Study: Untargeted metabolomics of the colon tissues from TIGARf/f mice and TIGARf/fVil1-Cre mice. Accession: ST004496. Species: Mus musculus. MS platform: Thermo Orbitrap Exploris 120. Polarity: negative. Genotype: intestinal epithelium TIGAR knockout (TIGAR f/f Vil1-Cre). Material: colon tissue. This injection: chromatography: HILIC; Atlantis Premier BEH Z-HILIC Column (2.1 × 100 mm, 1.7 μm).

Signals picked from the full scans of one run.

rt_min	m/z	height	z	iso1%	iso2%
0.52	465.2854	1.0e6	-	-	-
0.52	227.1289	1.0e6	-	-	-
0.52	973.6254	1.0e6	1	68	-
0.52	383.2433	1.0e6	-	-	-
0.52	202.0543	9.5e5	-	-	-
0.52	301.1576	9.5e5	-	-	-
0.52	333.1853	8.2e5	-	-	-
0.52	339.1807	8.1e5	-	-	-
0.52	299.1864	7.4e5	-	-	-
0.52	995.6101	7.2e5	-	-	-
0.52	438.2621	6.9e5	-	-	-
0.52	373.2592	6.7e5	-	-	-
0.52	229.1445	6.6e5	-	-	-
0.52	468.2729	6.6e5	-	-	-
0.52	381.2642	6.3e5	-	-	-
0.52	385.2227	6.2e5	-	-	-
0.52	149.0608	6.2e5	-	-	-
0.52	387.2532	5.8e5	-	-	-
0.52	434.2674	5.7e5	-	-	-
0.52	367.2119	5.6e5	-	-	-
0.52	314.1068	5.3e5	-	-	-
0.52	422.2673	5.1e5	-	-	-
0.52	359.2698	4.9e5	-	-	-
0.52	377.2329	4.9e5	-	-	-
0.52	183.1026	4.8e5	-	-	-
0.52	393.2277	4.4e5	-	-	-
0.52	494.3249	3.8e5	-	-	-
0.52	505.2569	3.5e5	-	-	-
0.52	371.2434	1.0e6	-	-	-
0.52	489.3220	8.6e5	-	-	-
0.52	514.3244	7.3e5	-	-	-
0.52	498.2625	6.9e5	-	-	-
0.52	272.1869	6.9e5	-	-	-
0.52	129.0921	6.7e5	-	-	-
0.52	195.1027	5.8e5	-	-	-
0.52	159.1026	5.4e5	-	-	-
0.52	78.9590	4.7e5	-	-	-
0.52	343.2120	4.7e5	-	-	-
0.52	387.2384	4.1e5	-	-	-
0.52	520.2682	4.1e5	-	-	-
0.52	599.3202	3.5e6	1	34	5
0.52	619.2887	2.6e6	-	-	-
0.52	571.2887	2.0e6	-	-	-
0.52	570.3412	1.5e6	1	33	-
0.52	496.3043	1.0e6	-	-	-
0.52	586.3358	8.8e5	-	-	-
0.52	663.3183	8.5e5	-	-	-
0.52	451.3060	7.9e5	-	-	-
0.52	558.3237	5.9e5	-	-	-
0.52	584.3592	4.3e5	-	-	-
0.52	437.2669	3.9e5	-	-	-
0.53	597.3047	1.3e6	-	-	-
0.53	1049.6778	9.8e5	-	-	-
0.53	568.3253	7.0e5	-	-	-
0.53	443.1708	6.0e5	-	-	-
0.53	621.3051	5.3e5	-	-	-
0.53	93.0346	9.0e5	-	-	-
0.53	248.0800	6.6e5	-	-	-
0.54	572.2923	5.1e5	-	-	-
0.54	171.1027	1.6e6	-	-	-
0.54	620.2922	9.2e5	-	-	-
0.54	840.5757	6.9e5	-	-	-
0.54	425.2877	6.3e5	-	-	-
0.55	636.3493	2.1e6	-	-	-
0.55	201.0255	1.0e6	-	-	-
0.55	141.0169	1.9e6	-	-	-
0.55	488.2837	1.0e6	1	24	-
0.56	841.5792	3.6e5	-	-	-
0.56	89.0244	2.3e6	-	-	-
0.56	595.2888	4.7e5	1	38	-
0.57	209.9900	6.5e5	-	-	-
0.57	228.1605	4.6e5	1	19	-
0.57	230.9968	4.8e5	-	-	-
0.58	95.0251	1.7e6	-	-	-
0.58	125.0357	6.4e5	-	-	-
0.58	109.0295	2.1e6	1	8	-
0.58	134.0472	8.3e5	-	-	-
0.58	816.5759	4.1e5	-	-	-
0.59	141.0170	1.7e6	-	-	-
0.59	95.0251	2.8e6	1	5	-
0.60	168.9894	2.0e6	-	-	-
0.60	241.0830	9.9e5	-	-	-
0.61	585.3519	4.2e5	-	-	-
0.61	112.0517	2.4e6	-	-	-
0.61	161.9867	4.4e5	-	-	-
0.62	211.1340	1.1e6	1	14	-
0.62	159.1027	5.2e5	1	11	-
0.63	141.0170	1.7e6	-	-	-
0.63	201.0255	8.9e5	-	-	-
0.64	89.0244	2.5e6	-	-	-
0.65	168.9894	1.9e6	1	5	-
0.65	174.0230	6.4e5	-	-	-
0.66	369.2277	2.0e6	-	-	-
0.67	89.0244	2.1e6	-	-	-
0.67	247.0282	4.7e5	-	-	-
0.68	137.0244	8.4e5	-	-	-
0.68	370.2311	4.7e5	1	11	-
0.69	168.9893	1.9e6	-	-	-
0.70	129.0557	1.2e6	1	8	-
0.70	168.9893	2.0e6	-	-	-
